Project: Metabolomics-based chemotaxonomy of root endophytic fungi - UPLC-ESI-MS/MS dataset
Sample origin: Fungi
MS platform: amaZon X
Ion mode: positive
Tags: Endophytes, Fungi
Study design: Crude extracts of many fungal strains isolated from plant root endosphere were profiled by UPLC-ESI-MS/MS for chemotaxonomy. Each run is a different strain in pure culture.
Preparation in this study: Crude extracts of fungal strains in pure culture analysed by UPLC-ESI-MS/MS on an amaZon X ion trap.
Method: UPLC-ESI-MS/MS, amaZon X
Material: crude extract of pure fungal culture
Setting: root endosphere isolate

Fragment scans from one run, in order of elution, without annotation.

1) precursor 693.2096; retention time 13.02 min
    391.030/0.06
    458.818/0.04
    461.137/0.14
    462.029/0.05
    506.101/0.05
    513.173/0.05
    549.363/0.04
    579.215/0.95
    580.177/0.40
    581.063/0.09
    581.262/0.04
    610.685/0.11
    611.262/1.00
    611.862/0.05
    612.181/0.55
    612.302/0.08
    613.215/0.17
    675.422/0.04

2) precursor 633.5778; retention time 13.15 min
    302.904/0.09
    312.983/0.09
    318.010/0.13
    319.079/0.12
    334.112/0.33
    335.159/0.19
    336.101/0.49
    447.106/0.18
    467.252/0.15
    584.946/0.11
    585.864/0.13
    587.171/0.12
    601.164/1.00
    602.240/0.31
    606.235/0.10
    613.474/0.12
    614.050/0.10
    631.409/0.58

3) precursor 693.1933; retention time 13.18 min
    271.053/0.33
    324.928/0.41
    387.979/0.33
    415.970/0.47
    435.834/0.41
    436.942/0.44
    450.553/0.34
    503.159/0.51
    513.243/0.37
    532.109/0.37
    533.352/0.32
    604.062/0.40
    611.158/0.74
    613.234/0.32
    645.038/0.33
    647.397/0.97
    673.190/0.49
    691.394/1.00

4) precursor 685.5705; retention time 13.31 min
    222.928/0.09
    305.190/0.12
    346.985/0.11
    476.872/0.09
    506.187/0.30
    506.732/0.14
    513.204/0.09
    515.283/0.16
    531.045/0.12
    579.346/0.18
    617.195/0.12
    638.775/0.09
    639.180/0.13
    647.185/0.08
    666.558/1.00
    667.462/0.21
    667.706/0.37
    668.637/0.17

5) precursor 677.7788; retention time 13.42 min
    295.128/0.18
    311.101/0.17
    338.909/0.29
    343.023/0.23
    427.130/0.79
    471.221/0.31
    489.159/0.18
    505.183/0.45
    517.108/0.23
    519.185/1.00
    520.212/0.23
    565.186/0.44
    565.379/0.36
    566.229/0.35
    596.535/0.29
    605.301/0.31
    635.218/0.19
    659.271/0.24

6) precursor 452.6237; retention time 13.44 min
    172.059/0.07
    217.240/0.03
    254.959/0.03
    268.772/0.02
    310.332/0.15
    311.211/0.04
    312.223/1.00
    313.030/0.02
    313.274/0.17
    314.270/0.03
    368.036/0.02
    393.082/0.07
    403.116/0.03
    406.991/0.04
    407.755/0.03
    420.986/0.03

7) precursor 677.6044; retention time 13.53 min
    337.772/0.41
    393.990/0.37
    427.092/0.53
    451.116/0.39
    472.085/0.44
    489.140/0.75
    501.149/0.36
    503.135/0.58
    505.157/0.50
    517.280/0.42
    549.262/0.37
    555.196/0.85
    574.897/0.36
    593.343/0.36
    604.248/0.50
    607.272/0.38
    611.999/0.49
    675.370/1.00

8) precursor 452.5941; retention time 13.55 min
    172.126/0.13
    184.055/0.08
    184.216/0.04
    226.928/0.03
    239.042/0.03
    310.220/0.14
    311.232/0.03
    312.265/1.00
    313.287/0.21
    348.022/0.02
    384.959/0.03
    403.147/0.02

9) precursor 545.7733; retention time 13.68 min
    196.053/0.14
    208.936/0.14
    236.803/0.12
    254.958/0.12
    292.939/0.10
    310.970/0.32
    311.101/0.14
    316.937/0.09
    433.028/1.00
    433.928/0.09
    434.991/0.12
    443.184/0.11
    462.712/0.15
    463.262/0.11
    475.927/0.09
    487.226/0.16
    513.366/0.11
    529.131/0.29

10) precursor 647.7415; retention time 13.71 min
    234.941/0.10
    272.925/0.07
    290.963/0.10
    328.952/0.10
    346.951/0.15
    385.034/0.36
    385.938/0.14
    403.105/0.05
    441.054/1.00
    442.137/0.14
    475.228/0.05
    489.168/0.05
    535.211/0.05
    578.953/0.05
    591.365/0.44
    592.232/0.18
    611.430/0.05
    645.532/0.09

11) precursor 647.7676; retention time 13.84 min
    290.954/0.21
    329.036/0.20
    348.134/0.13
    385.003/0.39
    389.034/0.21
    397.084/0.20
    418.968/0.12
    441.079/1.00
    442.092/0.32
    475.202/0.16
    477.170/0.11
    493.126/0.34
    535.155/0.25
    591.271/0.49
    592.288/0.22
    617.282/0.15
    645.354/0.22
    645.563/0.15

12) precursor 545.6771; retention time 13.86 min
    261.014/0.41
    266.866/0.23
    288.869/0.29
    316.990/0.27
    335.178/0.27
    349.119/0.25
    377.865/0.26
    384.084/0.37
    389.060/0.37
    400.974/0.28
    461.942/1.00
    469.179/0.26
    485.188/0.33
    526.897/0.27
    528.090/0.59
    529.237/0.56
    536.306/0.77
    543.149/0.30

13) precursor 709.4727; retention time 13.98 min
    446.935/0.03
    505.145/0.04
    507.075/0.02
    521.053/0.02
    551.119/0.02
    571.146/0.04
    607.279/0.11
    608.295/0.03
    631.579/0.03
    653.301/0.12
    654.276/0.03
    663.383/0.29
    664.342/0.13
    691.203/0.03
    693.283/1.00
    694.299/0.36
    695.275/0.36
    707.459/0.03

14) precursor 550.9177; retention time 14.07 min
    198.957/0.11
    242.803/0.08
    257.116/0.12
    264.084/0.10
    296.212/0.07
    298.204/1.00
    299.272/0.06
    313.116/0.05
    332.281/0.05
    363.053/0.08
    408.974/0.06
    437.069/0.07
    459.066/0.05
    467.108/0.07
    504.979/0.06
    517.210/0.08
    531.441/0.09
    532.182/0.10

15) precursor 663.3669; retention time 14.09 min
    332.711/0.18
    379.092/0.20
    405.935/0.22
    489.258/1.00
    490.183/0.33
    491.275/0.11
    495.083/0.29
    548.459/0.11
    549.288/0.29
    551.219/0.74
    552.187/0.25
    594.994/0.14
    603.232/0.11
    607.325/0.65
    617.341/0.14
    643.199/0.28
    646.336/0.12
    647.355/0.16

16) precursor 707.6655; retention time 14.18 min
    192.928/0.03
    255.178/0.07
    283.094/0.04
    446.886/0.04
    487.018/0.05
    545.059/0.03
    607.269/0.13
    607.504/0.04
    623.124/0.04
    623.404/0.03
    624.336/0.04
    625.366/0.05
    626.085/0.05
    627.262/0.05
    652.586/0.03
    653.243/0.09
    663.385/0.36
    693.266/1.00

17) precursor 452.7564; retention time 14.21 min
    170.116/0.05
    172.103/0.09
    184.216/0.08
    310.166/0.11
    310.990/0.02
    312.288/1.00
    313.223/0.16
    407.027/0.06
    435.043/0.02

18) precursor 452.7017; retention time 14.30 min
    172.124/0.07
    173.175/0.04
    184.186/0.06
    226.027/0.04
    244.152/0.04
    310.221/0.11
    311.208/0.03
    312.257/1.00
    313.247/0.34
    434.004/0.03

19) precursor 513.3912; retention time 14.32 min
    226.991/0.24
    241.773/1.00
    283.102/0.51
    304.865/0.41
    322.897/0.32
    327.967/0.29
    422.235/0.45
    426.804/0.48
    432.116/0.42
    443.084/0.56
    444.147/0.47
    448.149/0.23
    457.148/0.22
    463.896/0.23
    468.335/0.39
    493.198/0.94
    494.209/0.38
    495.462/0.25

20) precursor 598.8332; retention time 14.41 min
    370.975/0.05
    419.025/0.16
    457.231/0.05
    475.187/0.86
    476.147/0.22
    477.013/0.04
    516.605/0.07
    517.203/1.00
    517.538/0.15
    517.966/0.16
    518.173/0.20
    518.485/0.21
    519.725/0.05
    579.376/0.18
    580.280/0.04
    580.445/0.05
    581.209/0.13
    596.221/0.05

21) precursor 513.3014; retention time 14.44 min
    262.147/0.18
    283.094/0.86
    303.991/0.77
    327.055/1.00
    328.055/0.25
    346.897/0.19
    371.928/0.35
    422.335/0.25
    432.334/0.38
    439.116/0.74
    443.124/0.29
    467.272/0.28
    469.399/0.43
    478.115/0.22
    479.115/0.62
    486.179/0.43
    494.775/0.36
    495.201/0.14

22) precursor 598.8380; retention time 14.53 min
    221.990/0.31
    239.959/0.23
    287.023/0.36
    287.990/0.33
    314.084/0.29
    371.014/1.00
    429.960/0.62
    445.053/0.30
    462.053/0.29
    515.334/0.35
    531.423/0.55
    556.524/0.51
    560.117/0.39
    560.710/0.38
    561.120/0.34
    567.053/0.24
    578.992/0.25
    579.263/0.90

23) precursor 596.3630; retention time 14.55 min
    227.116/0.25
    273.022/0.52
    313.034/0.86
    328.053/0.45
    443.084/0.30
    459.054/0.31
    460.981/0.29
    469.003/0.89
    515.077/1.00
    549.133/0.58
    551.241/0.42
    552.368/0.31
    557.022/0.49
    562.991/0.46
    576.943/0.38
    577.214/0.63
    578.224/0.48
    580.303/0.26

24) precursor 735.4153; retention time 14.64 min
    385.109/0.22
    386.098/0.05
    501.161/0.57
    501.343/0.15
    502.152/0.27
    503.184/0.05
    517.234/0.14
    518.254/0.04
    519.213/0.46
    520.205/0.13
    521.151/0.12
    533.197/0.04
    635.309/0.08
    652.514/0.07
    652.981/0.19
    653.351/1.00
    654.282/0.39
    675.258/0.05

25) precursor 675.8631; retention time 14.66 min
    284.945/0.20
    388.961/0.67
    389.972/0.07
    390.949/0.06
    399.053/0.13
    419.015/0.87
    444.960/0.05
    501.268/0.05
    541.250/1.00
    542.228/0.15
    563.165/0.06
    591.315/0.06
    645.095/0.07
    645.369/0.22
    646.278/0.06
    657.327/0.14
    657.568/0.05
    658.438/0.07

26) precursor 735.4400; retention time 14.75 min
    477.238/0.24
    496.162/0.32
    501.264/0.22
    502.211/0.87
    503.234/0.14
    518.219/0.17
    519.123/0.18
    519.586/0.14
    520.076/0.39
    520.371/0.14
    531.147/0.16
    556.305/0.13
    644.335/0.14
    653.332/0.22
    653.909/0.52
    654.332/1.00
    655.238/0.23
    675.288/0.27

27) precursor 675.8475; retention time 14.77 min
    335.996/0.32
    349.993/0.45
    371.022/0.34
    388.970/0.77
    418.968/0.86
    420.915/0.60
    433.053/0.29
    465.116/0.46
    478.928/0.42
    489.205/0.79
    501.124/0.42
    503.101/0.49
    517.174/0.34
    541.209/1.00
    594.219/0.79
    641.428/0.40
    657.487/0.45
    658.373/0.27

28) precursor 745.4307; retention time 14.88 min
    607.269/0.10
    608.300/0.06
    663.393/0.84
    664.422/0.39
    665.379/0.11
    675.391/1.00
    676.342/0.41
    677.444/0.04
    740.553/0.02

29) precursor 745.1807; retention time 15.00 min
    495.241/0.02
    551.240/0.02
    607.344/0.11
    608.338/0.07
    609.501/0.03
    663.368/1.00
    663.830/0.04
    664.343/0.39
    665.055/0.03
    665.369/0.09

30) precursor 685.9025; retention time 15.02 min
    255.053/0.28
    256.952/0.09
    273.021/0.22
    296.835/0.06
    337.021/0.18
    352.928/0.81
    383.301/0.18
    441.147/0.12
    545.270/0.15
    552.928/0.53
    598.301/0.13
    599.143/0.08
    629.239/0.07
    640.523/0.13
    641.459/0.14
    667.396/0.12
    669.239/0.07
    683.418/1.00
